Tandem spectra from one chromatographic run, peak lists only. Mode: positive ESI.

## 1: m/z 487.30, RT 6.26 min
above 25% of base peak: m/z 116.58,130.99,145.02,192.03,247.09,365.15,371.19,431.17,435.20,449.23,449.80,472.34,485.78,487.30

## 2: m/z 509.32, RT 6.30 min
above 25% of base peak: m/z 113.12,123.20,142.89,207.10,237.95,240.06,271.93,281.24,319.20,337.20,355.22,355.39,418.97,509.33

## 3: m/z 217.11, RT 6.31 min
above 25% of base peak: m/z 217.11
5-25%: m/z 91.55,120.09,133.10,138.50,138.62,144.00,152.08,173.55,188.61,197.60,203.63,215.13,215.16

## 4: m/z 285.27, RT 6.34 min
above 25% of base peak: m/z 99.46,137.14,139.15,163.15,177.16,181.16,205.54,222.87,247.24,265.25,267.28,283.23,285.16,285.35

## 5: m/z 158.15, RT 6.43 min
above 25% of base peak: m/z 83.92,93.07,96.17,128.18,128.95,142.10,147.63,154.64,158.16
5-25%: m/z 119.96,142.97

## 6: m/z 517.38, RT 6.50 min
above 25% of base peak: m/z 184.89,202.87,270.71,329.01,344.87,347.23,351.08,388.85,465.70,470.20,475.23,478.36,492.62,517.37

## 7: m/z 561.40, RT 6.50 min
above 25% of base peak: m/z 98.97,104.01,167.04,167.07,199.17,218.74,323.10,389.55,412.21,419.02,443.67,461.26,490.54,561.40

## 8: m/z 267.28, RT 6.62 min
above 25% of base peak: m/z 109.63,111.12,123.12,126.73,139.93,145.10,212.72,220.90,229.21,239.06,247.90,265.17,267.11,267.16

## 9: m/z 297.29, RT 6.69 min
above 25% of base peak: m/z 76.69,89.97,118.38,183.14,225.15,233.05,257.25,263.25,273.49,275.61,279.68,283.17,294.62,297.29

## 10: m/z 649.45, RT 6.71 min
above 25% of base peak: m/z 200.19,207.18,321.25,358.94,369.95,489.55,545.26,568.29,569.11,578.10,588.31,594.99,633.97,649.46

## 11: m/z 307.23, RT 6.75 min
above 25% of base peak: m/z 107.30,123.22,125.14,140.41,140.90,147.11,165.13,201.41,201.53,210.99,236.87,284.10,305.16,305.24

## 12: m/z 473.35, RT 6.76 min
above 25% of base peak: m/z 313.76,351.15,473.35
5-25%: m/z 135.07,145.66,214.94,253.03,303.10,315.24,320.23,367.53,395.12,429.22,473.45

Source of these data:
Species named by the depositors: Homo sapiens
Mass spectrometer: maXis
Study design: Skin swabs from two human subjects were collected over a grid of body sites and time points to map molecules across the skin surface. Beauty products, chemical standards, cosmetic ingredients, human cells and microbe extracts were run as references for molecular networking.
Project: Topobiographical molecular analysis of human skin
